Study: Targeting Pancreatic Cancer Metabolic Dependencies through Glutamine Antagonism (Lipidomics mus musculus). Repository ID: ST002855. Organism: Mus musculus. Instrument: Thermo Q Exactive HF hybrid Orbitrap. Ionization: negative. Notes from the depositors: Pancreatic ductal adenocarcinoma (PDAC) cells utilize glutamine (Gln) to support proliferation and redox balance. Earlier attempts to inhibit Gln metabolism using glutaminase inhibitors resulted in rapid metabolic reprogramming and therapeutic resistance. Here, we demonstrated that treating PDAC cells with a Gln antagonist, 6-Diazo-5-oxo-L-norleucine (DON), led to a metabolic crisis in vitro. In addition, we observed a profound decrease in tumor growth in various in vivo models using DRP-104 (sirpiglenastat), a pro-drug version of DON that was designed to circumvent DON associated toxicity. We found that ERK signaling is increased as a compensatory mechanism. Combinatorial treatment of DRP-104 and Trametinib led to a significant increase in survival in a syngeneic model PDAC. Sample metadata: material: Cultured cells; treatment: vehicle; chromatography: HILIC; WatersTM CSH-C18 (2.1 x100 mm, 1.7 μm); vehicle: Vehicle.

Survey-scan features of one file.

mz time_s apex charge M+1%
1076.526 720 8.1e3 1 62
944.529 722 7.5e3 - -
760.551 723 1.5e4 1 41
762.509 724 6.7e4 1 57
738.509 724 1.3e4 1 47
375.985 724 6.8e3 - -
773.535 726 2.1e4 - -
844.512 726 7.0e3 - -
850.597 727 5.4e4 1 53
911.566 728 3.1e4 1 62
668.457 728 9.4e3 1 50
592.506 728 9.2e3 - -
836.582 728 8.5e3 1 61
748.529 728 8.3e3 1 58
554.479 730 4.7e4 1 42
969.570 730 4.7e4 1 57
826.561 730 4.2e4 1 51
775.550 730 2.5e4 - -
508.473 730 2.4e4 1 25
1051.573 730 1.3e4 1 64
843.553 730 1.3e4 1 34
945.525 730 1.1e4 1 53
990.568 730 1.0e4 1 50
1037.558 730 7.7e3 - -
712.493 730 7.4e3 1 46
922.581 731 2.1e4 1 58
908.564 731 2.0e4 1 52
931.554 731 1.4e4 1 44
972.545 731 7.7e3 1 70
1004.584 731 6.4e3 1 63
744.519 732 2.3e4 1 38
802.503 735 1.7e4 1 50
800.582 736 2.0e4 1 49
810.587 736 1.1e4 - -
832.572 736 6.3e3 - -
875.566 738 2.9e4 1 43
801.566 738 1.9e4 - -
958.508 738 1.3e4 - -
351.145 738 8.8e3 - -
421.299 738 6.7e3 - -
874.535 739 4.6e4 - -
854.522 739 4.5e4 1 53
901.555 739 4.2e4 1 49
952.552 739 4.2e4 1 51
742.540 739 3.7e4 1 61
870.548 739 3.6e4 1 55
1034.555 739 2.4e4 1 54
877.509 739 2.1e4 1 54
816.988 739 1.8e4 1 37
860.520 739 1.8e4 1 50
983.559 739 1.5e4 1 54
942.523 739 1.5e4 - -
876.535 739 1.5e4 1 51
959.513 739 1.3e4 1 49
1062.586 739 1.3e4 1 49
468.315 739 1.3e4 1 28
969.542 739 1.3e4 1 52
960.549 739 1.2e4 1 48
850.491 739 1.1e4 - -
1116.558 739 1.1e4 1 52
808.512 739 1.1e4 1 67
912.482 739 9.7e3 - -
1024.526 739 8.5e3 - -
1012.795 739 8.3e3 - -
904.531 739 8.1e3 - -
798.567 739 7.7e3 1 55
753.470 739 7.2e3 1 56
1020.540 739 7.1e3 1 89
939.500 739 7.0e3 - -
1056.569 739 6.8e3 1 67
1094.798 739 6.7e3 - -
816.176 739 6.6e3 - -
944.492 739 6.5e3 1 76
1041.516 739 6.3e3 1 52
852.490 739 6.2e3 1 53
980.583 741 5.2e4 1 58
868.599 741 3.6e4 1 22
794.530 741 3.0e4 1 59
1048.571 741 2.7e4 1 49
876.506 741 1.8e4 - -
956.539 741 1.7e4 - -
974.566 741 1.6e4 1 59
887.540 741 1.1e4 1 64
1042.553 741 9.9e3 1 62
1130.574 741 9.4e3 1 46
1574.138 741 8.9e3 1 94
407.283 741 8.5e3 - -
944.522 741 7.4e3 - -
1051.547 741 7.3e3 1 68
1102.542 741 6.8e3 1 46
647.466 742 2.5e4 1 50
772.550 742 1.1e4 1 48
662.477 742 8.7e3 1 41
815.576 742 8.1e3 - -
943.554 742 8.0e3 1 32
1028.537 742 6.9e3 - -
734.514 746 1.5e4 1 44
812.581 746 1.5e4 1 60
870.527 746 1.2e4 1 46
738.509 748 2.3e4 1 48
826.598 748 6.7e3 - -
852.577 750 2.7e4 1 56
948.596 750 1.6e4 1 54
934.581 750 1.5e4 1 65
834.528 750 1.3e4 1 53
900.572 750 1.3e4 - -
836.547 750 1.2e4 1 60
842.548 750 7.9e3 - -
1016.583 750 7.1e3 1 72
929.575 751 1.5e4 1 93
869.568 751 8.8e3 - -
844.532 751 6.6e3 - -
850.619 752 2.2e4 - -
796.512 752 1.2e4 - -
788.582 754 3.1e4 1 48
953.576 754 2.1e4 - -
775.598 754 7.3e3 1 70
1035.580 754 6.7e3 - -
746.514 755 3.3e4 1 45
698.514 755 7.8e3 1 49
739.554 756 6.1e4 1 39
823.527 756 1.6e4 - -
906.534 756 1.1e4 - -
916.565 756 1.0e4 1 54
834.563 756 1.0e4 1 59
797.514 756 9.1e3 - -
921.587 756 9.1e3 - -
1009.607 756 8.3e3 1 65
1063.579 756 8.2e3 1 56
971.547 756 7.5e3 - -
1003.591 756 7.2e3 1 43
1012.584 756 6.4e3 - -
989.574 756 6.3e3 1 57
998.568 756 6.2e3 - -
766.572 758 6.1e4 1 41
913.588 758 5.4e4 1 56
778.562 758 4.7e4 1 47
534.489 758 4.7e4 1 31
689.561 758 4.3e4 1 44
927.604 758 3.7e4 1 46
618.522 758 3.3e4 1 32
821.557 758 3.2e4 1 42
801.545 758 2.8e4 - -
899.577 758 2.0e4 - -
995.592 758 1.8e4 1 50
824.531 758 1.6e4 1 32
800.546 758 1.6e4 - -
981.576 758 1.5e4 1 51
626.501 758 1.5e4 1 50
775.551 758 1.4e4 - -
610.506 758 1.4e4 1 51
903.560 758 1.3e4 1 49
889.545 758 1.2e4 1 46
905.530 758 1.1e4 - -
763.222 758 8.2e3 1 48
1077.594 758 7.8e3 1 67
624.521 758 7.7e3 - -
907.572 758 6.4e3 - -
892.608 759 5.5e4 1 51
694.473 759 2.1e4 1 54
755.486 759 1.2e4 1 58
807.541 759 9.9e3 1 39
878.593 759 6.5e3 1 75
897.588 760 2.8e4 - -
744.564 761 6.5e4 1 44
698.558 761 4.7e4 1 45
840.583 761 2.9e4 1 53
838.597 761 1.7e4 1 59
782.591 761 1.5e4 1 39
922.588 761 9.2e3 1 44
885.588 761 7.6e3 - -
760.530 761 7.0e3 - -
870.549 761 6.9e3 - -
826.567 763 2.0e4 1 54
908.571 763 8.7e3 1 58
768.517 764 1.6e4 1 42
968.226 767 1.2e4 1 87
798.567 767 1.0e4 1 61
770.496 768 1.6e4 1 45
850.619 769 3.4e4 1 41
708.498 769 1.7e4 1 36
804.518 769 1.7e4 1 44
901.556 769 9.6e3 - -
794.593 769 6.3e3 1 68
790.502 771 6.2e3 - -
800.582 773 3.3e4 1 48
723.498 773 1.6e4 - -
799.551 774 9.3e3 - -
822.567 774 8.3e3 1 47
761.535 776 1.8e4 1 37
874.595 776 1.6e4 1 48
774.567 777 6.2e4 1 43
772.551 777 3.6e4 1 46
760.551 777 1.1e4 - -
888.499 777 7.6e3 1 57
875.567 778 4.5e4 1 49
820.512 778 3.8e4 1 49
823.487 778 1.3e4 - -
781.501 778 1.2e4 - -
796.468 778 1.1e4 1 65
902.516 778 1.0e4 1 50
806.495 778 6.6e3 - -
828.577 780 4.1e4 1 51
672.498 780 1.3e4 1 34
796.551 780 9.3e3 1 42
830.533 780 8.5e3 1 53
876.635 780 7.5e3 1 56
804.577 781 6.1e4 1 48
734.536 781 2.5e4 1 50
788.582 781 2.3e4 1 47
924.596 781 2.2e4 1 53
845.568 781 1.2e4 1 46
848.575 781 1.1e4 - -
724.504 781 1.1e4 1 34
992.584 781 9.3e3 1 61
751.524 781 8.8e3 - -
898.542 781 6.4e3 - -
775.598 782 6.5e4 1 53
570.466 782 4.4e4 1 37
594.511 782 2.6e4 1 42
900.635 782 1.9e4 1 59
830.554 782 1.8e4 1 48
910.580 782 1.8e4 1 53
816.539 782 1.5e4 1 52
761.583 782 1.1e4 1 47
774.530 782 9.8e3 - -
367.150 782 8.4e3 - -
818.549 784 1.4e4 - -
580.495 784 1.4e4 - -
857.601 784 7.0e3 1 51
1051.573 785 5.1e4 1 60
972.544 785 4.0e4 1 51
945.525 785 3.8e4 1 51
799.486 785 3.2e4 1 49
826.598 785 3.2e4 1 44
847.571 785 2.8e4 - -
772.468 785 2.6e4 1 53
878.516 785 2.6e4 1 54
782.496 785 2.5e4 1 51
1037.557 785 2.5e4 1 54
864.500 785 2.0e4 1 53
1119.560 785 1.5e4 - -
1054.549 785 1.3e4 - -
1007.516 785 1.2e4 - -
777.505 785 1.1e4 1 54
946.503 785 1.1e4 - -
734.514 785 1.1e4 1 40
985.535 785 1.0e4 1 64
834.459 785 8.8e3 - -
960.519 785 8.8e3 - -
872.498 785 8.7e3 - -
854.470 785 8.2e3 - -
857.445 785 8.1e3 - -
881.490 785 7.8e3 - -
789.614 785 7.4e3 - -
812.477 785 7.1e3 - -
836.582 786 4.1e4 1 46
932.601 786 2.3e4 1 56
955.553 786 1.9e4 1 58
918.585 786 1.7e4 1 46
853.572 786 1.6e4 - -
1133.576 786 1.5e4 1 71
826.553 786 1.3e4 1 41
1027.529 786 1.2e4 1 59
1045.556 786 9.6e3 - -
1000.587 786 9.2e3 - -
908.557 786 8.8e3 - -
733.540 787 2.2e4 - -
393.295 787 1.0e4 - -
854.594 789 1.6e4 1 59
660.498 789 1.2e4 1 39
846.549 789 7.4e3 - -
776.545 789 6.2e3 - -
849.503 790 3.2e4 1 41
822.483 790 3.2e4 1 39
859.572 790 1.3e4 1 82
926.651 790 1.1e4 1 45
904.486 790 8.9e3 1 54
931.507 790 7.3e3 - -
907.461 790 7.2e3 - -
1010.534 790 7.1e3 - -
800.582 791 5.4e4 1 48
866.593 791 4.9e4 1 56
928.531 791 2.3e4 1 53
837.551 791 2.0e4 - -
832.512 791 2.0e4 1 51
914.515 791 2.0e4 1 44
850.619 791 1.7e4 1 53
827.521 791 1.1e4 - -
800.544 791 1.0e4 - -
884.473 791 8.1e3 - -
996.518 791 7.5e3 1 56
922.514 791 6.5e3 - -
546.466 793 6.8e4 1 33
570.511 793 4.3e4 1 42
875.567 793 4.0e4 1 55
556.495 793 2.2e4 - -
510.489 793 8.3e3 - -
710.514 794 3.5e4 1 48
862.598 794 2.7e4 - -
958.617 794 2.2e4 1 58
860.544 794 2.2e4 1 49
944.601 794 1.4e4 - -
879.587 794 1.3e4 - -
852.572 794 1.0e4 - -
790.540 795 6.1e4 1 51
353.342 795 5.7e4 1 20
842.555 795 3.4e4 1 50
777.541 795 2.2e4 1 39
924.558 795 1.4e4 1 58
938.573 795 1.1e4 - -
787.576 797 7.1e4 1 45
760.550 797 6.3e4 1 47
812.546 797 4.6e4 1 39
856.569 797 4.1e4 1 50
961.612 797 3.8e4 1 52
975.627 797 3.4e4 1 35
869.579 797 2.7e4 1 44
737.583 797 2.5e4 - -
896.599 797 2.2e4 1 58
849.566 797 1.7e4 - -
1043.614 797 1.6e4 1 37
969.610 797 9.9e3 - -
948.598 797 9.2e3 - -
951.582 797 8.4e3 - -
855.564 797 8.4e3 - -
834.526 797 7.8e3 - -
859.547 797 6.9e3 - -
726.522 798 6.6e4 1 45
810.567 798 4.1e4 - -
831.491 798 3.9e4 1 49
906.585 798 2.9e4 1 39
804.473 798 2.9e4 - -
900.556 798 2.9e4 1 61
754.544 798 2.8e4 - -
808.525 798 2.7e4 1 34
814.501 798 2.6e4 - -
676.529 798 2.3e4 - -
914.572 798 2.2e4 1 61
910.520 798 2.1e4 - -
892.569 798 2.0e4 - -
796.599 798 1.9e4 - -
886.541 798 1.5e4 - -
686.513 798 1.2e4 - -
982.560 798 1.2e4 - -
740.447 798 8.6e3 - -
876.634 798 7.2e3 - -
648.914 798 6.6e3 - -
649.553 798 6.5e3 - -
736.530 800 3.4e4 1 43
828.577 800 3.2e4 - -
924.596 800 2.6e4 1 50
827.557 800 1.3e4 - -
910.581 800 1.3e4 - -
493.365 800 1.2e4 - -
968.583 800 1.2e4 - -
908.556 800 9.1e3 - -
453.304 800 7.7e3 - -
886.579 801 5.5e4 1 47
807.552 801 3.4e4 1 44
872.563 801 3.1e4 1 53
780.532 801 3.0e4 1 46
954.567 801 1.5e4 - -
1013.556 803 5.3e4 1 53
931.553 803 4.3e4 1 59
1109.575 803 2.9e4 - -
864.016 803 2.8e4 - -
1021.555 803 2.6e4 1 59
1095.558 803 2.6e4 - -
1003.528 803 2.6e4 - -
1030.547 803 2.1e4 - -
553.875 803 2.1e4 - -
983.515 803 1.5e4 1 60
932.600 803 1.5e4 - -
853.573 803 9.0e3 - -
882.584 803 8.5e3 - -
836.581 804 2.5e4 1 57
617.511 804 2.3e4 - -
918.586 804 1.2e4 - -
396.146 804 6.8e3 - -
370.244 804 6.6e3 - -
892.610 805 1.3e4 - -
463.012 805 1.0e4 - -
391.150 805 6.5e3 - -
374.992 805 6.5e3 - -
854.593 806 5.5e4 - -
854.533 806 4.7e4 1 46
835.571 806 2.1e4 - -
381.166 806 1.4e4 - -
840.516 806 1.1e4 1 52
936.535 806 1.0e4 - -
393.172 806 8.4e3 - -
825.502 806 8.2e3 - -
919.518 806 6.9e3 - -
506.147 806 6.6e3 - -
572.481 808 6.1e4 1 40
568.495 808 5.1e4 - -
596.526 808 4.9e4 1 39
875.565 808 2.5e4 - -
898.580 808 2.5e4 1 46
